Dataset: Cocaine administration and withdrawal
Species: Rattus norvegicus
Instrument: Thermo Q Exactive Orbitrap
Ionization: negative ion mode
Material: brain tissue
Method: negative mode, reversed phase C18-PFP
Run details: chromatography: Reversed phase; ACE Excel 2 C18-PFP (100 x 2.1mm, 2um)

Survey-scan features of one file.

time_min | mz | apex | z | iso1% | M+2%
0.64 | 413.1 | 2.1e4 | - | - | -
0.65 | 251.0 | 3.4e4 | - | - | -
0.65 | 228.9 | 3.3e4 | - | - | -
0.65 | 224.0 | 3.2e4 | - | - | -
0.65 | 292.0 | 2.9e4 | - | - | -
0.65 | 770.9 | 2.6e4 | - | - | -
0.65 | 377.0 | 2.3e4 | - | - | -
0.65 | 230.0 | 2.2e4 | - | - | -
0.65 | 558.8 | 2.2e4 | - | - | -
0.65 | 450.9 | 2.0e4 | - | - | -
0.65 | 904.0 | 1.9e4 | - | - | -
0.65 | 792.8 | 1.8e4 | - | - | -
0.65 | 494.0 | 1.6e4 | - | - | -
0.65 | 572.8 | 1.6e4 | - | - | -
0.65 | 302.1 | 3.4e4 | - | - | -
0.65 | 541.7 | 3.3e4 | - | - | -
0.65 | 758.5 | 3.2e4 | - | - | -
0.65 | 451.8 | 3.1e4 | - | - | -
0.65 | 566.5 | 3.1e4 | - | - | -
0.65 | 488.0 | 3.0e4 | - | - | -
0.65 | 320.0 | 3.0e4 | - | - | -
0.65 | 473.8 | 3.0e4 | - | - | -
0.65 | 205.1 | 2.9e4 | - | - | -
0.65 | 189.0 | 2.8e4 | - | - | -
0.65 | 659.9 | 2.8e4 | - | - | -
0.65 | 844.7 | 2.8e4 | - | - | -
0.65 | 589.0 | 2.7e4 | - | - | -
0.65 | 457.8 | 2.7e4 | - | - | -
0.65 | 936.8 | 2.7e4 | - | - | -
0.65 | 604.8 | 2.6e4 | - | - | -
0.65 | 774.8 | 2.6e4 | - | - | -
0.65 | 588.0 | 2.6e4 | - | - | -
0.65 | 849.7 | 2.6e4 | - | - | -
0.65 | 751.8 | 2.6e4 | 1 | 68 | -
0.65 | 744.7 | 2.5e4 | - | - | -
0.65 | 472.7 | 2.5e4 | - | - | -
0.65 | 448.9 | 2.5e4 | - | - | -
0.65 | 871.5 | 2.5e4 | - | - | -
0.65 | 408.0 | 2.5e4 | - | - | -
0.65 | 833.8 | 2.4e4 | - | - | -
